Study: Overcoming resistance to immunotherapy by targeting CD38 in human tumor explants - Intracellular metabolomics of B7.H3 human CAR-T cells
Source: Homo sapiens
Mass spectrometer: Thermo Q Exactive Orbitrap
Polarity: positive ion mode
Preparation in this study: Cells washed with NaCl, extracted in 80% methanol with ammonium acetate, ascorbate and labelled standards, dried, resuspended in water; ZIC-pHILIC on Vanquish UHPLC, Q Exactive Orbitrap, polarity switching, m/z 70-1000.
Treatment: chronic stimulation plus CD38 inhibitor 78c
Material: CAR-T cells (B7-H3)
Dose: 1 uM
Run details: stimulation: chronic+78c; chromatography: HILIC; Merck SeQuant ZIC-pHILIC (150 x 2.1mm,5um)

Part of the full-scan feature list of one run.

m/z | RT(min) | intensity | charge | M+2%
155.054 | 6.11 | 1.3e7 | - | -
156.072 | 6.15 | 2.2e7 | - | -
112.087 | 6.15 | 2.9e6 | - | -
137.083 | 6.15 | 2.5e6 | - | -
140.082 | 6.15 | 2.2e6 | - | -
133.072 | 6.17 | 6.3e6 | 1 | -
155.054 | 6.19 | 1.7e7 | 1 | -
173.056 | 6.19 | 4.4e6 | - | -
188.071 | 6.30 | 6.5e6 | 1 | -
205.098 | 6.30 | 5.6e6 | 1 | -
133.032 | 6.30 | 4.7e6 | 1 | -
156.072 | 6.36 | 6.2e7 | - | -
203.103 | 6.36 | 5.7e7 | 1 | 1
138.049 | 6.36 | 2.0e7 | - | -
150.059 | 6.36 | 1.9e7 | 1 | 4
125.071 | 6.36 | 5.5e6 | 1 | -
83.061 | 6.36 | 4.3e6 | - | -
142.098 | 6.36 | 3.7e6 | 1 | -
109.064 | 6.36 | 3.6e6 | - | -
155.069 | 6.36 | 2.7e6 | - | -
158.068 | 6.36 | 2.6e6 | - | -
167.082 | 6.44 | 4.4e6 | 1 | -
147.121 | 6.48 | 5.3e6 | 1 | -
146.118 | 6.50 | 7.2e7 | 1 | -
244.093 | 6.54 | 2.3e6 | 1 | -
245.077 | 6.56 | 5.0e7 | 1 | 1
280.139 | 6.56 | 4.5e6 | 1 | -
112.051 | 6.56 | 3.9e6 | 1 | -
358.125 | 6.56 | 3.6e6 | 1 | -
155.082 | 6.56 | 3.5e6 | 1 | -
287.088 | 6.56 | 2.9e6 | 1 | -
262.129 | 6.56 | 2.3e6 | 1 | -
201.087 | 6.57 | 5.6e6 | 1 | -
130.050 | 6.57 | 5.1e6 | 1 | -
186.040 | 6.57 | 4.8e6 | 1 | -
257.077 | 6.59 | 1.6e7 | 1 | -
127.050 | 6.59 | 8.6e6 | 1 | -
102.055 | 6.59 | 5.1e6 | 1 | -
275.088 | 6.59 | 4.3e6 | 1 | -
83.061 | 6.59 | 3.6e6 | - | -
